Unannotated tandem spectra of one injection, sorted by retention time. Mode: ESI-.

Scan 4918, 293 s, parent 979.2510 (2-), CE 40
|m/z (Th)|int|
|-----|-----|
|140.0106|52|
|182.0215|14|
|242.0428|14|
|920.2390|8|
|929.2416|25|
|929.7458|14|
|961.2376|10|
|970.2462|44|
|970.7432|25|
|979.2521|100|

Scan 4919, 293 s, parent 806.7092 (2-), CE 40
|m/z (Th)|int|
|-----|-----|
|236.0324|29|
|338.0639|26|
|383.1193|31|
|624.6746|51|
|646.1979|26|
|734.7072|94|
|735.2066|44|
|756.2252|29|
|784.7154|100|
|785.2136|37|

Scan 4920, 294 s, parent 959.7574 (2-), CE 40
|m/z (Th)|int|
|-----|-----|
|140.0105|65|
|799.7178|90|
|800.2203|37|
|849.7251|53|
|850.2247|29|
|899.7354|31|
|900.7401|33|
|909.7493|96|
|910.2502|56|
|959.7572|100|

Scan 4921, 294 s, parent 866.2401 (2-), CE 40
|m/z (Th)|int|
|-----|-----|
|236.0322|33|
|278.0436|16|
|338.0648|18|
|705.7034|41|
|706.2042|20|
|764.2031|21|
|815.7326|100|
|816.2332|57|
|816.7326|14|
|866.2422|61|

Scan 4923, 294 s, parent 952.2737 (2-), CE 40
|m/z (Th)|int|
|-----|-----|
|181.0107|12|
|221.0653|11|
|225.0381|10|
|383.1204|11|
|788.2220|39|
|788.7242|16|
|819.2396|27|
|819.7397|12|
|869.2485|100|
|869.7498|51|

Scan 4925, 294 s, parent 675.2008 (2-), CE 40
|m/z (Th)|int|
|-----|-----|
|99.0075|78|
|113.0231|27|
|221.0660|27|
|383.1189|38|
|484.1427|52|
|515.1609|31|
|545.1721|28|
|565.1691|100|
|565.6702|31|
|675.1984|32|

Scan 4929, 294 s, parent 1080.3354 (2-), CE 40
|m/z (Th)|int|
|-----|-----|
|221.0658|32|
|383.1190|42|
|545.1718|24|
|889.2764|36|
|970.3035|66|
|970.8007|39|
|1029.7898|27|
|1030.2932|21|
|1071.3158|20|
|1080.3259|100|

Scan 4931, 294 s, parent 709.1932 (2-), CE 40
|m/z (Th)|int|
|-----|-----|
|99.0075|30|
|113.0231|17|
|153.0159|10|
|181.0109|17|
|243.0481|14|
|545.1416|51|
|545.6450|10|
|576.1612|35|
|626.1686|100|
|626.6716|28|

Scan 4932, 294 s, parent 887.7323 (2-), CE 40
|m/z (Th)|int|
|-----|-----|
|236.0323|21|
|383.1191|23|
|705.7026|23|
|727.2231|23|
|815.7325|78|
|816.2318|31|
|837.2517|39|
|837.7535|24|
|865.7409|100|
|866.2432|42|

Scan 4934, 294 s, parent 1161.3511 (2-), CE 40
|m/z (Th)|int|
|-----|-----|
|221.0660|24|
|383.1189|29|
|1051.3285|26|
|1060.8090|27|
|1061.3116|22|
|1110.8199|62|
|1111.3160|47|
|1151.8275|20|
|1152.3276|26|
|1161.3403|100|

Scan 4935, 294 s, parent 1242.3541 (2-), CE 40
|m/z (Th)|int|
|-----|-----|
|221.0661|25|
|383.1189|29|
|1141.8389|43|
|1142.3317|29|
|1191.8480|93|
|1192.3405|72|
|1192.8357|31|
|1232.8458|35|
|1233.3488|33|
|1242.3528|100|

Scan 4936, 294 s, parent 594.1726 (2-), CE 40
|m/z (Th)|int|
|-----|-----|
|99.0075|100|
|101.0231|22|
|113.0232|19|
|221.0657|21|
|382.1114|18|
|383.1190|36|
|463.1371|13|
|484.1425|62|
|484.6451|17|
|545.1724|23|

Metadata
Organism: Edwardsiella tarda
Mass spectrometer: Agilent 6470A
This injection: medium: M9 minimal medium; time: 5 h; strain: ATCC 15947; treatment: control (no arginine); material: Bacterial cells; chromatography: Normal phase; Agilent ZORBAX Eclipse Plus C18 (100 x 2.1 mm, 3.5 µm)
Project: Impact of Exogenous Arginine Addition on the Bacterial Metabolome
